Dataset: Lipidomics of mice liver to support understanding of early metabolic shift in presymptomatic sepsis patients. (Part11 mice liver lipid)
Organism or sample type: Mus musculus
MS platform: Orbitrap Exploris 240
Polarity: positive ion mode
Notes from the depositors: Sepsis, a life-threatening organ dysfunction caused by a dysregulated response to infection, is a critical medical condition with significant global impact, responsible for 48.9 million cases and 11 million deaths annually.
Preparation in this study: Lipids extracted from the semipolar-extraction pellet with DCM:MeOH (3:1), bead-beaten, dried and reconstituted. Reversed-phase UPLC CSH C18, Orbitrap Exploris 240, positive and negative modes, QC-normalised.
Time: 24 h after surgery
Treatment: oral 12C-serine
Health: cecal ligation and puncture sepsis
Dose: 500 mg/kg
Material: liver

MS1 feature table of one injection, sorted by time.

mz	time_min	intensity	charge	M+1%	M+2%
910.784	15.87	5.6e5	-	-	-
895.700	15.87	3.0e5	-	-	-
452.395	15.87	2.4e5	-	-	-
239.149	15.87	2.3e5	-	-	-
968.855	15.87	1.9e5	-	-	-
203.086	15.88	1.1e6	-	-	-
937.799	15.88	1.0e6	-	-	-
959.683	15.88	5.6e5	1	83	57
227.451	15.88	3.1e5	-	-	-
759.567	15.88	2.8e5	-	-	-
684.204	15.88	2.5e5	-	-	-
780.709	15.88	2.2e5	-	-	-
224.196	15.88	2.2e5	-	-	-
966.847	15.90	1.0e6	1	50	-
908.770	15.90	3.9e5	1	67	-
528.411	15.90	2.8e5	-	-	-
806.724	15.91	6.2e5	1	70	-
981.865	15.91	5.2e5	-	-	-
716.437	15.91	2.5e5	-	-	-
283.175	15.91	2.5e5	-	-	-
889.805	15.92	6.2e5	-	-	-
726.643	15.92	3.2e5	-	-	-
278.893	15.92	2.5e5	-	-	-
750.554	15.93	2.5e5	-	-	-
837.694	15.94	6.4e5	1	58	-
483.409	15.94	1.6e5	-	-	-
459.362	15.94	1.3e5	-	-	-
853.669	15.95	3.5e5	1	84	-
977.759	15.95	2.0e5	-	-	-
758.222	15.95	1.4e5	-	-	-
382.317	15.95	1.1e5	-	-	-
371.240	15.97	3.6e5	-	-	-
798.263	15.97	2.1e5	-	-	-
740.553	15.97	1.6e5	-	-	-
1028.864	15.97	1.5e5	-	-	-
721.553	15.98	9.8e5	1	46	-
915.820	15.98	9.0e5	-	-	-
226.951	15.98	4.0e5	-	-	-
554.176	15.98	1.4e5	-	-	-
879.684	15.99	8.6e5	1	69	30
